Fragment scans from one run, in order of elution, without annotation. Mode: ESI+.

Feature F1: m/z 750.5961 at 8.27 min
> 50 %: 413.2636 | 20–50 %: 414.2664 | 5–20 %: 184.0747 / 301.1429 | ≤ 5 %: 146.9860 / 414.2078 / 415.2687

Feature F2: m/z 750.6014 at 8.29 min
> 50 %: 184.0764 / 413.2619 | 5–20 %: 185.0757 / 301.1430 / 302.1433 / 413.1568 / 414.2640 | ≤ 5 %: 107.0788 / 173.1356 / 175.1617 / 184.2231 / 200.9613 / 210.0262 / 216.9251 / 226.9591 / 286.0180 / 294.2829 / 301.0858 / 352.8908 / 359.2460 / 413.1230 / 415.2790 / 454.2883 / 747.4943 / 748.5198

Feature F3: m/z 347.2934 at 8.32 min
> 50 %: 184.0763 | 20–50 %: 250.2535 | 5–20 %: 95.0935 / 104.0597 / 105.0791 / 117.0760 / 119.0891 / 121.1055 / 122.1110 / 125.0034 / 131.0874 / 133.1084 / 135.0838 / 135.1206 / 147.1182 / 149.0994 / 159.1246 / 161.1059 / 161.1376 / 175.1294 / 185.0859 / 185.1385 / 189.1323 / 191.1854 / 193.1183 / 201.1700 / 221.1516 / 236.2438 / 242.2503 / 245.2267 / 250.1789 / 256.2452 / 264.2625 / 305.2520 | ≤ 5 %: 145.1114 / 239.1624

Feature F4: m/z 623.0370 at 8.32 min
> 50 %: 540.0038 / 623.0311 | 20–50 %: 477.9955 / 558.0231 | 5–20 %: 204.9761 / 245.9425 / 265.9317 / 267.9417 / 268.9864 / 269.9394 / 276.1953 / 287.9476 / 289.9400 / 292.9215 / 298.1766 / 311.9455 / 331.9574 / 351.9471 / 353.9572 / 373.9402 / 393.9697 / 396.9359 / 411.9880 / 413.9691 / 415.9720 / 455.9922 / 457.9589 / 457.9895 / 475.9424 / 475.9900 / 478.9834 / 539.9130 / 541.0029 / 559.0305 / 621.4260 | ≤ 5 %: 333.9248

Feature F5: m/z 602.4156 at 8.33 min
> 50 %: 602.4155 | 20–50 %: 298.1729 | 5–20 %: 121.0705 / 276.1942 / 277.2019 | ≤ 5 %: 123.1278 / 133.0940 / 134.9986 / 200.9409 / 277.1544 / 296.2153 / 299.1724 / 599.4686

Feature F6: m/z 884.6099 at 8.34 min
> 50 %: 884.6091 | ≤ 5 %: 135.0151 / 146.9867 / 184.0771 / 200.9564 / 216.9221 / 226.9573 / 251.0339 / 264.2718 / 336.9177 / 352.9231 / 353.8953 / 469.3622 / 529.4813 / 538.5173 / 565.3397 / 697.4352 / 711.5235 / 722.5489 / 826.4772 / 882.5901

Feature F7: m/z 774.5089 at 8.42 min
> 50 %: 184.0759 | 20–50 %: 146.9861 / 591.4384 | 5–20 %: 528.4800 / 592.3957 / 592.4319 / 715.4172 | ≤ 5 %: 117.0796 / 119.0906 / 125.0009 / 143.0888 / 158.9829 / 185.0768 / 200.9494 / 201.1702 / 226.9531 / 285.2382 / 329.2411 / 336.9211 / 437.1855 / 569.4314 / 633.4962 / 652.4045 / 705.5201 / 711.5520 / 715.3395 / 716.4042 / 716.4565 / 758.5647

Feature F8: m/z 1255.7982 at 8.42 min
> 50 %: 204.0884 / 548.5371 | 20–50 %: 264.2690 / 549.5402 | 5–20 %: 126.0596 / 163.0660 / 186.0789 / 205.0914 / 366.1391 / 530.5298 / 550.5457 / 566.5637 / 710.5926 / 872.6505 / 873.6608 / 1034.6981 / 1035.6912 | ≤ 5 %: 144.0668 / 168.0670 / 252.2771 / 264.2168 / 282.2817 / 367.1434 / 528.2029 / 531.5276 / 532.5408 / 566.3934 / 567.5522 / 711.5351 / 729.6128 / 774.5094 / 874.6658 / 1034.6191 / 1237.7333 / 1237.7993 / 1238.7604

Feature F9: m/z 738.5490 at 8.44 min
> 50 %: 738.5471 | 20–50 %: 184.0766 | 5–20 %: 558.4841 / 682.4753 | ≤ 5 %: 120.9650 / 121.1115 / 123.0889 / 125.0043 / 135.0074 / 146.9847 / 167.9855 / 185.0782 / 193.1954 / 211.1606 / 226.9589 / 350.3272 / 399.2218 / 401.2355 / 484.3142 / 485.3096 / 485.3593 / 552.4843 / 553.3544 / 553.4241 / 558.3524 / 559.4822 / 576.4977 / 595.4548 / 596.4769 / 597.4797 / 601.4824 / 682.3802 / 683.3341 / 683.4388 / 683.4857 / 736.5232

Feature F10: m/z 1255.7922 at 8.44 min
> 50 %: 204.0886 / 548.5389 | 20–50 %: 264.2701 / 549.5436 | 5–20 %: 126.0601 / 186.0771 / 205.0876 / 366.1389 / 530.5312 / 566.5425 / 710.5876 / 872.6566 / 1034.7139 / 1035.7017 | ≤ 5 %: 144.0684 / 264.2108 / 265.2727 / 282.2804 / 518.5352 / 530.4650 / 531.5104 / 531.5410 / 532.5385 / 548.3845 / 550.5335 / 710.5273 / 711.5953 / 738.5453 / 872.5786 / 873.6008 / 873.6481 / 890.6594 / 1035.6366 / 1036.7179 / 1237.7759 / 1238.8002

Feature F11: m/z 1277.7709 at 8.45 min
> 50 %: 1277.7837 | 5–20 %: 186.0762 / 204.0881 / 205.0789 / 226.9536 / 564.5099 / 565.5189 / 738.5332 / 738.5654 / 739.5134 / 739.5704 / 774.4897 | ≤ 5 %: 144.0145 / 206.0919 / 427.3155 / 489.8259 / 548.5305 / 644.4722 / 741.4541 / 742.4333 / 800.5450 / 801.5269 / 892.3978

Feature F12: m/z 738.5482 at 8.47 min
> 50 %: 738.5486 | 5–20 %: 184.0759 | ≤ 5 %: 146.9829 / 185.0798 / 484.3229 / 553.4269 / 558.4824 / 559.4885 / 595.4796 / 682.4271 / 682.4730

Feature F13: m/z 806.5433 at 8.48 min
> 50 %: 184.0773 / 738.5471 / 739.5574 | 20–50 %: 739.5072 / 804.5508 | 5–20 %: 146.9821 / 383.2934 / 443.2841 / 619.4548 / 621.4313 / 621.4888 / 622.4883 / 623.4772 / 738.4059 / 740.5073 / 740.5548 / 745.4744 / 746.4879 / 803.5493 / 803.6083 / 804.4896 / 806.5516 | ≤ 5 %: 115.0578 / 131.0819 / 175.1560 / 185.0638 / 185.9827 / 186.0681 / 383.2429 / 384.2931 / 605.4511 / 624.4408 / 627.4844 / 663.4755 / 739.4388 / 743.4587

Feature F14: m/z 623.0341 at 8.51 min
> 50 %: 540.0082 / 623.0312 | 20–50 %: 393.9667 / 455.9830 / 475.9964 / 477.9861 / 558.0167 | 5–20 %: 268.9927 / 269.9037 / 269.9427 / 289.9485 / 290.0148 / 290.9223 / 291.9428 / 329.9580 / 331.9584 / 333.9368 / 340.3410 / 349.9675 / 353.9614 / 371.9697 / 395.9765 / 411.9790 / 413.9834 / 415.9757 / 457.9838 / 478.9890 / 539.9382 / 541.0215 / 557.9508 / 559.0049 | ≤ 5 %: 276.1975 / 351.9615 / 414.9669 / 620.0931 / 621.4731

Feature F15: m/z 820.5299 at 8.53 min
> 50 %: 184.0774 / 385.2697 | 5–20 %: 131.0908 / 133.1077 / 135.1214 / 141.0762 / 143.0911 / 146.9882 / 147.1211 / 161.1344 / 171.1150 / 185.0872 / 185.1364 / 199.1399 / 383.3074 / 386.2201 / 386.2764 / 436.2594 / 437.2703 / 483.3526 / 485.3731 / 493.2752 / 637.4794 / 679.5049 / 680.5175 / 682.5536 | ≤ 5 %: 105.0707 / 121.0685 / 164.0112 / 173.1296 / 197.1354 / 211.1370 / 338.2882 / 641.5006 / 680.4785 / 761.4664

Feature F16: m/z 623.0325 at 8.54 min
> 50 %: 540.0062 / 623.0313 | 20–50 %: 331.9483 / 393.9660 / 475.9883 / 477.9872 / 558.0238 | 5–20 %: 226.9598 / 245.9334 / 269.9383 / 287.9472 / 289.9484 / 291.9324 / 311.9359 / 333.9460 / 336.9511 / 351.9578 / 353.9573 / 354.9513 / 373.9710 / 413.9703 / 415.9719 / 455.9880 / 457.9878 / 539.9213 / 620.6059 / 621.4218 | ≤ 5 %: 203.9592 / 216.9177 / 228.9809 / 290.9423 / 292.9284 / 311.9649 / 414.9545 / 416.9677 / 478.9942

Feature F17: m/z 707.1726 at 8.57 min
> 50 %: 184.0766 / 707.1678 | 20–50 %: 528.4719 | 5–20 %: 105.0738 / 146.9720 / 147.1145 / 185.0695 / 186.0774 / 200.9619 / 359.2543 / 383.2895 / 528.3877 / 652.4468 / 705.4681 | ≤ 5 %: 200.9018 / 226.9388 / 309.1692 / 342.1957 / 343.2286 / 415.0425 / 506.3274 / 506.4891 / 677.5306

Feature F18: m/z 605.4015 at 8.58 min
> 50 %: 225.0785 / 605.4041 | 20–50 %: 207.0698 / 545.3821 | 5–20 %: 179.0737 / 189.0561 / 197.0858 / 200.9349 / 200.9580 / 226.0752 / 299.1471 / 433.2495 / 493.2766 / 494.2797 / 546.3780 / 603.4302 | ≤ 5 %: 124.9381 / 137.1016 / 161.0659 / 184.0687 / 225.0285 / 227.0878 / 232.0697 / 321.1432 / 334.1978 / 336.9191 / 377.1949 / 381.1307 / 433.1840 / 434.2486 / 489.3156 / 494.2468 / 528.4738 / 546.3015 / 546.5286 / 603.4835

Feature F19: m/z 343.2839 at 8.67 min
> 50 %: 184.0763 / 264.2665 | 5–20 %: 125.0014 / 250.2535 / 264.2177 / 265.2713 | ≤ 5 %: 103.0584 / 104.1194 / 124.1250 / 183.9906 / 184.0249 / 186.0761 / 250.2177

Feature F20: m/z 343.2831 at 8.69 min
> 50 %: 184.0757 / 264.2679 | 5–20 %: 125.0018 / 265.2721 | ≤ 5 %: 105.1115 / 124.9777 / 183.9989 / 185.0788 / 250.2498 / 256.2572 / 264.1993 / 266.2472

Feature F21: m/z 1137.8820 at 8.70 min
> 50 %: 580.4302 | 20–50 %: 581.4355 | 5–20 %: 582.4374 / 666.4794 / 725.5605 / 726.5637 | ≤ 5 %: 184.0748 / 667.4841 / 668.4927 / 800.4940

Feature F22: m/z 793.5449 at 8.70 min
> 50 %: 542.4863 / 666.4835 / 725.5522 | 20–50 %: 146.9860 / 184.0753 / 543.4944 / 667.4814 / 726.5597 | 5–20 %: 668.4863 / 727.5537 | ≤ 5 %: 185.9914 / 361.2599 / 502.5002 / 520.4956 / 544.5011 / 649.5181 / 666.2927 / 666.3301 / 722.5534 / 725.3693 / 726.4022 / 751.4435 / 791.5782

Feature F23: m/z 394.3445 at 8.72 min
> 50 %: 394.3423 | 5–20 %: 134.0986 | ≤ 5 %: 106.0700 / 134.0350 / 135.0974 / 158.9668 / 210.0276 / 295.2214 / 322.2275 / 322.2603 / 323.1592 / 323.2552 / 324.2702 / 355.2523

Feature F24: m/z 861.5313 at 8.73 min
> 50 %: 542.4893 / 666.4822 / 725.5578 | 20–50 %: 667.4829 / 726.5595 | 5–20 %: 146.9853 / 184.0762 / 543.4904 / 668.4917 / 725.3945 / 727.5532 / 801.4798 | ≤ 5 %: 147.9908 / 544.4869 / 666.2813 / 669.4860 / 677.5054 / 678.5029 / 722.5364 / 723.5565 / 726.4055 / 791.4791

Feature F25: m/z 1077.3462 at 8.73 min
> 50 %: 725.5546 | 20–50 %: 726.5558 | 5–20 %: 666.4874 / 727.5640 | ≤ 5 %: 184.0757 / 542.4871 / 580.4300 / 667.4459 / 667.4946 / 725.3905 / 1075.7208

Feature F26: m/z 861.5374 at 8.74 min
> 50 %: 542.4897 / 666.4816 / 725.5558 | 20–50 %: 543.4929 / 667.4889 / 726.5568 | 5–20 %: 146.9885 / 184.0763 / 544.4905 / 667.3822 / 725.3719 / 725.4225 / 727.5685 | ≤ 5 %: 104.1072 / 164.9881 / 225.1698 / 503.5127 / 520.4800 / 542.3691 / 543.4160 / 666.3178 / 668.4661 / 677.4581 / 677.5152 / 678.5048 / 679.5031 / 723.4684 / 723.5578 / 725.3146 / 726.6583 / 741.4185 / 801.4881

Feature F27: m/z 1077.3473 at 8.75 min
> 50 %: 725.5561 | 20–50 %: 726.5611 | 5–20 %: 666.4881 / 667.4835 / 726.4655 / 727.5572 | ≤ 5 %: 184.0769 / 185.0887 / 542.4786 / 666.4213 / 703.5777 / 725.3494 / 726.3297

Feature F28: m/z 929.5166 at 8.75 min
> 50 %: 666.4797 / 725.5562 | 20–50 %: 542.4880 / 667.4861 / 726.5699 | 5–20 %: 146.9913 / 543.4850 / 666.3961 / 668.4852 / 727.5603 | ≤ 5 %: 104.9960 / 226.9565 / 339.2798 / 463.3696 / 469.3279 / 520.5120 / 544.4472 / 544.5086 / 545.5004 / 625.5275 / 725.3758 / 728.5356 / 793.4841 / 793.5402 / 794.5172 / 800.5258

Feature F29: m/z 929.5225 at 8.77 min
> 50 %: 666.4868 / 725.5532 | 20–50 %: 542.4911 / 667.4830 / 726.5632 | 5–20 %: 146.9864 / 543.4971 / 544.4929 / 666.3553 / 666.3831 / 668.4885 / 727.5658 | ≤ 5 %: 134.0997 / 158.9595 / 206.0556 / 226.9500 / 267.2733 / 318.0019 / 485.3612 / 521.5162 / 542.3396 / 542.4084 / 625.5203 / 626.5167 / 666.2693 / 667.3496 / 669.4922 / 723.5632 / 725.3655 / 726.4240 / 727.4778 / 727.5198 / 728.5471 / 792.5208 / 793.5074 / 927.6172

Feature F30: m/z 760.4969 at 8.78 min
> 50 %: 164.0119 / 184.0746 / 542.4939 / 619.4731 / 666.4860 | 20–50 %: 120.9710 / 146.9870 / 313.2810 / 543.4962 / 597.4941 / 620.4749 / 623.4800 / 623.5100 / 667.4865 / 725.5564 / 757.5466 | 5–20 %: 157.0994 / 184.0110 / 201.1642 / 265.2532 / 339.2944 / 419.2846 / 433.2273 / 598.4848 / 621.4690 / 624.5187 / 666.3726 / 699.4561 / 717.4385 / 718.4460 / 725.4334 / 725.4868 / 726.5504 / 727.5563 / 758.5089 / 758.5628

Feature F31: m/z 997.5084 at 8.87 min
> 50 %: 666.4846 / 725.5555 / 726.5616 | 5–20 %: 146.9808 / 313.1802 / 542.4876 / 543.4932 / 553.3842 / 667.4468 / 667.4682 / 667.5068 / 725.3950 / 727.5692 / 728.5685 / 995.6105 | ≤ 5 %: 226.9613 / 253.0487 / 520.4944 / 549.4199 / 553.3295 / 553.4401 / 554.3798 / 554.4149 / 555.3872 / 725.1114 / 727.3937 / 727.4473 / 767.4811 / 790.4543 / 791.5024 / 793.5507 / 808.4988 / 825.4893 / 919.3245 / 994.5480 / 995.7111

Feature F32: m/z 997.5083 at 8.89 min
> 50 %: 666.4844 / 725.5649 | 20–50 %: 542.4846 / 667.4924 / 726.5588 | 5–20 %: 146.9862 / 207.0865 / 313.1804 / 411.3239 / 486.3650 / 489.4001 / 543.4897 / 549.3906 / 553.3917 / 575.4736 / 666.4180 / 667.3920 / 668.4969 / 680.4330 / 725.3679 / 725.4225 / 727.5569 / 790.4394 / 793.4995 / 827.5150 / 995.5588 / 995.6358 | ≤ 5 %: 439.0870 / 554.2601 / 994.7377

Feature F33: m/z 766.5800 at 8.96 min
> 50 %: 184.0761 / 766.5756 | 20–50 %: 339.2887 / 623.5051 | 5–20 %: 107.0884 / 159.1144 / 185.0785 / 340.2896 / 623.4048 / 624.5021 / 625.4969 | ≤ 5 %: 105.0744 / 117.0737 / 121.1089 / 122.0799 / 133.1066 / 145.1052 / 146.9846 / 157.1024 / 161.1384 / 164.0062 / 173.1387 / 201.1699 / 226.9512 / 247.2448 / 266.2543 / 308.2962 / 328.2315 / 339.2492 / 532.4598 / 607.5016 / 627.4792 / 698.4681 / 725.4543 / 763.5546 / 764.5442

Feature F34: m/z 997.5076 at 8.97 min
> 50 %: 666.4868 / 725.5610 | 20–50 %: 726.5621 | 5–20 %: 146.9865 / 226.9464 / 533.4800 / 542.4918 / 543.4169 / 543.4774 / 666.3912 / 667.4933 / 668.4592 / 727.5650 / 766.5618 / 793.5254 / 800.5152 | ≤ 5 %: 305.1513 / 336.1149 / 336.9228 / 430.9075 / 534.4932 / 544.5187 / 553.2621 / 644.3853 / 692.3973 / 725.2640 / 726.4568 / 767.6342 / 790.5018 / 792.4742 / 826.5273 / 993.7020

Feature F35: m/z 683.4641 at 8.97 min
> 50 %: 681.5054 | 20–50 %: 680.4942 / 683.4630 | 5–20 %: 158.9652 / 411.2986 / 411.3315 / 487.3453 / 558.4789 / 625.4368 / 681.3370 | ≤ 5 %: 97.1058 / 184.0823 / 188.0702 / 216.9256 / 232.2052 / 270.9736 / 325.2190 / 532.4824 / 554.4994

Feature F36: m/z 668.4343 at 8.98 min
> 50 %: 532.4678 | 20–50 %: 533.4728 | 5–20 %: 118.1032 / 164.0128 / 173.1425 / 200.9525 / 208.8795 / 226.9496 / 235.1727 / 283.2652 / 294.9403 / 325.2064 / 325.8974 / 341.2184 / 341.2826 / 360.2220 / 367.2213 / 396.8745 / 479.3433 / 487.3556 / 532.3734 / 533.4158 / 534.4794 / 603.3765 / 665.4885 / 666.4312 / 666.4770 / 666.5469 | ≤ 5 %: 207.1400 / 630.0339

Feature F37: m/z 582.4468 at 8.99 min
> 50 %: 582.4464 | 5–20 %: 276.1963 / 298.1747 | ≤ 5 %: 121.0659 / 122.0669 / 149.1010 / 158.9600 / 181.0719 / 191.1437 / 262.2556 / 264.2710 / 277.1850 / 277.2057 / 282.2750 / 298.1136 / 299.1784 / 300.1652 / 516.4571 / 579.4334 / 580.4227

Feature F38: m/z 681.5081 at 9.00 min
> 50 %: 681.5040 | 20–50 %: 184.0762 / 679.4951 | 5–20 %: 133.0921 / 343.2226 / 558.4828 / 678.4783 | ≤ 5 %: 135.0071 / 172.0366 / 185.0852 / 216.9241 / 313.2319 / 325.2156 / 339.2859 / 344.2368 / 367.2288 / 400.2379 / 407.0677 / 411.3052 / 487.2708

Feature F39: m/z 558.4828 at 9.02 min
> 50 %: 558.4827 | 20–50 %: 276.1885 | 5–20 %: 121.0711 / 208.1763 / 226.9416 / 282.2821 / 294.1978 / 555.4581 / 556.4100 / 556.4555 | ≤ 5 %: 158.9682 / 191.1354 / 216.9138 / 216.9339 / 256.2637 / 539.5255

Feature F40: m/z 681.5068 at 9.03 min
> 50 %: 681.5104 | 20–50 %: 184.0765 / 679.4787 | 5–20 %: 158.9730 / 185.0782 / 325.2139 / 339.2963 / 369.2033 / 542.5005 / 558.4608 / 558.5100 / 613.4229 / 678.4103 / 678.4740 | ≤ 5 %: 135.0135 / 200.9384 / 216.9158 / 253.0706 / 271.0009 / 276.2145 / 340.2831 / 341.2047 / 343.2109 / 360.2549 / 543.3474 / 545.4288 / 546.3730 / 605.3818 / 621.4920 / 679.5568

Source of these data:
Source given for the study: animalia
Instrument: maXis
Preparation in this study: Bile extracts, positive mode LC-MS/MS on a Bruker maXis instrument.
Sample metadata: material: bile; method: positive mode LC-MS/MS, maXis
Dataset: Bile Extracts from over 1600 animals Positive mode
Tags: Bile Acids, Animals, Bile Salts
MassIVE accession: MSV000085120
